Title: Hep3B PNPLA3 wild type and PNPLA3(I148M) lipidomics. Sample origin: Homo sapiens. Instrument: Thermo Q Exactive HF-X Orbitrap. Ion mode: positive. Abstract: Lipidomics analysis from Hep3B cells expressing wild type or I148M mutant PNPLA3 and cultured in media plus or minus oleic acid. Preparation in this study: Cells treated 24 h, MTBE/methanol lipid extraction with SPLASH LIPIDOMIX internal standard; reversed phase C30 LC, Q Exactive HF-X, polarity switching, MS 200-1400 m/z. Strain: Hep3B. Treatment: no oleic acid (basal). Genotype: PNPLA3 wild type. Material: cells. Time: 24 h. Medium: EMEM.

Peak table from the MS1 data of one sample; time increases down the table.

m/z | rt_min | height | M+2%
493.4248 | 19.05 | 7.0e6 | -
549.4876 | 19.05 | 6.6e6 | -
787.6215 | 19.05 | 5.5e6 | 22
467.4093 | 19.05 | 4.8e6 | -
547.4718 | 19.05 | 4.4e6 | -
575.5032 | 19.05 | 3.2e6 | -
761.6076 | 19.05 | 2.8e6 | 24
854.7224 | 19.05 | 2.5e6 | -
994.7848 | 19.05 | 2.5e6 | 40
1515.3502 | 19.05 | 2.4e6 | 66
808.7396 | 19.05 | 2.3e6 | 25
1393.9935 | 19.05 | 2.3e6 | -
1489.3326 | 19.05 | 2.0e6 | 65
1520.3050 | 19.05 | 1.8e6 | 66
906.7545 | 19.05 | 1.7e6 | -
1494.2888 | 19.05 | 1.2e6 | -
760.5234 | 19.05 | 1.0e6 | -
1567.3819 | 19.05 | 9.7e5 | -
772.9348 | 19.05 | 8.9e5 | -
878.8169 | 19.05 | 8.8e5 | -
1572.3371 | 19.05 | 8.7e5 | 53
1375.9621 | 19.05 | 6.9e5 | -
799.2708 | 19.05 | 6.6e5 | -
786.2246 | 19.05 | 6.5e5 | -
761.5173 | 19.05 | 6.1e5 | -
773.9485 | 19.05 | 5.8e5 | -
1395.9988 | 19.05 | 5.1e5 | -
523.4724 | 19.06 | 4.7e6 | -
796.7004 | 19.06 | 2.9e6 | -
725.6873 | 19.06 | 1.5e6 | -
782.7234 | 19.06 | 1.1e6 | -
1439.9954 | 19.06 | 8.2e5 | -
750.6963 | 19.06 | 7.4e5 | -
1500.4101 | 19.06 | 6.3e5 | -
520.5086 | 19.08 | 4.4e6 | -
802.7648 | 19.08 | 1.5e6 | -
973.7259 | 19.08 | 1.1e6 | -
776.7488 | 19.08 | 1.1e6 | -
724.6819 | 19.08 | 1.1e6 | -
297.2421 | 19.08 | 7.6e5 | -
1392.9899 | 19.09 | 3.5e6 | -
778.7637 | 19.09 | 3.0e6 | -
1401.9795 | 19.09 | 2.2e6 | 59
923.7119 | 19.09 | 1.0e6 | -
1423.9581 | 19.09 | 9.1e5 | -
1521.0492 | 19.09 | 6.4e5 | -
804.7782 | 19.11 | 2.8e6 | -
764.7490 | 19.11 | 6.5e5 | -
949.7257 | 19.11 | 6.3e5 | -
1012.8375 | 19.11 | 5.6e5 | -
944.7696 | 19.12 | 5.3e6 | -
1394.9966 | 19.12 | 1.4e6 | -
520.4441 | 19.12 | 6.3e5 | -
1472.9539 | 19.12 | 5.2e5 | -
840.6555 | 19.14 | 1.6e6 | -
892.7383 | 19.14 | 1.4e6 | -
1483.0354 | 19.14 | 1.1e6 | -
546.5241 | 19.14 | 5.2e5 | -
518.4932 | 19.15 | 1.9e6 | -
573.4875 | 19.15 | 1.6e6 | -
1424.9643 | 19.15 | 9.5e5 | -
916.7963 | 19.15 | 6.1e5 | -
1522.0567 | 19.15 | 5.9e5 | -
1593.3964 | 19.15 | 5.6e5 | 63
1427.9943 | 19.16 | 6.0e6 | 45
873.6931 | 19.16 | 5.9e6 | -
847.6770 | 19.16 | 5.3e6 | -
1449.9729 | 19.16 | 2.6e6 | -
889.6676 | 19.16 | 2.2e6 | -
863.6506 | 19.16 | 1.7e6 | -
898.7523 | 19.16 | 1.5e6 | -
796.7204 | 19.16 | 6.7e5 | -
910.7847 | 19.16 | 6.4e5 | -
884.7677 | 19.16 | 5.7e5 | -
727.6705 | 19.16 | 5.2e5 | -
924.7653 | 19.18 | 1.5e6 | 27
761.5870 | 19.19 | 1.0e6 | -
601.5187 | 19.21 | 2.9e6 | -
817.7100 | 19.21 | 2.5e6 | -
519.4404 | 19.21 | 1.7e6 | -
1454.0097 | 19.22 | 5.2e6 | 48
1475.9864 | 19.22 | 2.4e6 | 61
933.7723 | 19.22 | 6.5e5 | -
339.2892 | 19.22 | 5.7e5 | -
230.1236 | 19.22 | 5.1e5 | -
754.6913 | 19.24 | 4.1e6 | -
577.5186 | 19.24 | 2.3e6 | -
671.5030 | 19.24 | 1.8e6 | -
724.6808 | 19.24 | 1.1e6 | -
698.6656 | 19.24 | 1.1e6 | -
455.3153 | 19.24 | 8.5e5 | -
986.8852 | 19.24 | 7.5e5 | -
313.2735 | 19.24 | 7.5e5 | -
873.1275 | 19.24 | 5.7e5 | -
483.4083 | 19.24 | 5.6e5 | -
936.7433 | 19.25 | 4.7e6 | 22
901.6464 | 19.25 | 3.2e6 | 33
683.6566 | 19.25 | 1.8e6 | -
467.3155 | 19.25 | 1.6e6 | -
535.3778 | 19.25 | 1.5e6 | -
603.4403 | 19.25 | 1.5e6 | -
781.6128 | 19.25 | 1.4e6 | -
713.5504 | 19.25 | 1.3e6 | -
1744.4069 | 19.25 | 1.2e6 | -
399.2519 | 19.25 | 1.2e6 | -
645.4878 | 19.25 | 1.1e6 | -
509.3625 | 19.25 | 1.0e6 | -
591.4408 | 19.25 | 1.0e6 | -
577.4247 | 19.25 | 9.7e5 | -
659.5077 | 19.25 | 9.5e5 | -
523.3776 | 19.25 | 9.5e5 | -
1655.3921 | 19.25 | 9.2e5 | 64
727.5659 | 19.25 | 9.2e5 | -
237.1118 | 19.25 | 9.1e5 | -
739.5679 | 19.25 | 8.9e5 | -
664.6965 | 19.25 | 8.2e5 | -
441.2991 | 19.25 | 8.0e5 | -
1661.3494 | 19.25 | 6.0e5 | -
1629.3724 | 19.25 | 5.9e5 | -
1681.4081 | 19.25 | 5.6e5 | 70
993.8427 | 19.25 | 5.3e5 | -
551.5035 | 19.27 | 2.8e6 | -
1250.1366 | 19.27 | 1.3e6 | -
830.7244 | 19.28 | 3.1e6 | -
965.6994 | 19.28 | 1.2e6 | -
932.7703 | 19.28 | 1.2e6 | -
1407.0056 | 19.28 | 9.7e5 | -
1267.1560 | 19.28 | 9.5e5 | -
893.7979 | 19.28 | 6.6e5 | -
949.7250 | 19.30 | 2.3e6 | -
997.8022 | 19.30 | 2.3e6 | 21
1433.0212 | 19.30 | 2.1e6 | -
996.8007 | 19.30 | 1.9e6 | -
958.7852 | 19.30 | 7.4e5 | -
1576.4281 | 19.30 | 6.1e5 | -
991.7140 | 19.30 | 5.6e5 | -
1000.7965 | 19.30 | 5.4e5 | -
975.7410 | 19.31 | 9.1e5 | -
290.2688 | 19.33 | 7.3e5 | -
589.5192 | 19.33 | 6.6e5 | -
811.6780 | 19.34 | 5.1e6 | 25
874.7497 | 19.34 | 2.2e6 | -
827.6519 | 19.34 | 2.0e6 | -
901.7690 | 19.34 | 1.4e6 | -
886.7853 | 19.34 | 7.6e5 | -
1222.1048 | 19.34 | 6.8e5 | -
1415.9887 | 19.34 | 6.5e5 | -
1497.0509 | 19.36 | 3.3e6 | 49
839.6524 | 19.36 | 2.7e6 | -
535.4716 | 19.36 | 2.1e6 | -
1434.0250 | 19.36 | 1.9e6 | -
862.7469 | 19.36 | 1.8e6 | 28
545.4559 | 19.36 | 1.4e6 | -
507.4399 | 19.36 | 1.4e6 | -
509.4564 | 19.36 | 1.3e6 | -
563.5034 | 19.36 | 1.1e6 | -
561.4874 | 19.36 | 1.1e6 | -
760.6798 | 19.36 | 8.3e5 | -
1408.0067 | 19.36 | 7.9e5 | -
1696.4475 | 19.36 | 7.0e5 | -
790.6905 | 19.36 | 6.7e5 | -
1633.4259 | 19.36 | 6.0e5 | -
856.7387 | 19.37 | 7.0e6 | -
785.6626 | 19.37 | 6.3e6 | 18
889.6674 | 19.37 | 4.8e6 | -
915.6837 | 19.37 | 4.8e6 | -
924.7651 | 19.37 | 3.6e6 | -
1459.0366 | 19.37 | 3.5e6 | 52
746.6584 | 19.37 | 3.4e6 | -
950.7793 | 19.37 | 3.3e6 | -
523.4718 | 19.37 | 3.3e6 | -
836.7311 | 19.37 | 2.1e6 | 24
801.6365 | 19.37 | 1.8e6 | 26
495.4406 | 19.37 | 1.6e6 | -
214.3590 | 19.37 | 1.3e6 | -
481.4250 | 19.37 | 1.0e6 | -
800.7160 | 19.37 | 8.4e5 | -
1607.4098 | 19.37 | 6.8e5 | -
1442.0027 | 19.37 | 6.5e5 | -
1721.4571 | 19.37 | 6.4e5 | -
878.7288 | 19.37 | 6.3e5 | -
1006.8631 | 19.37 | 6.2e5 | -
595.4714 | 19.37 | 6.1e5 | -
420.3321 | 19.37 | 6.0e5 | -
211.1327 | 19.37 | 6.0e5 | -
775.6215 | 19.37 | 5.7e5 | -
832.7842 | 19.37 | 5.4e5 | -
847.6980 | 19.37 | 5.2e5 | -
936.7962 | 19.39 | 1.5e6 | -
759.6453 | 19.39 | 1.4e6 | -
623.5026 | 19.39 | 9.9e5 | -
912.7693 | 19.39 | 8.2e5 | -
876.2717 | 19.39 | 7.2e5 | -
886.9824 | 19.39 | 7.1e5 | -
537.4866 | 19.39 | 6.7e5 | -
1684.4446 | 19.39 | 6.4e5 | -
1658.4317 | 19.39 | 6.4e5 | -
902.6273 | 19.39 | 6.3e5 | -
601.4715 | 19.39 | 5.9e5 | -
981.8601 | 19.39 | 5.2e5 | -
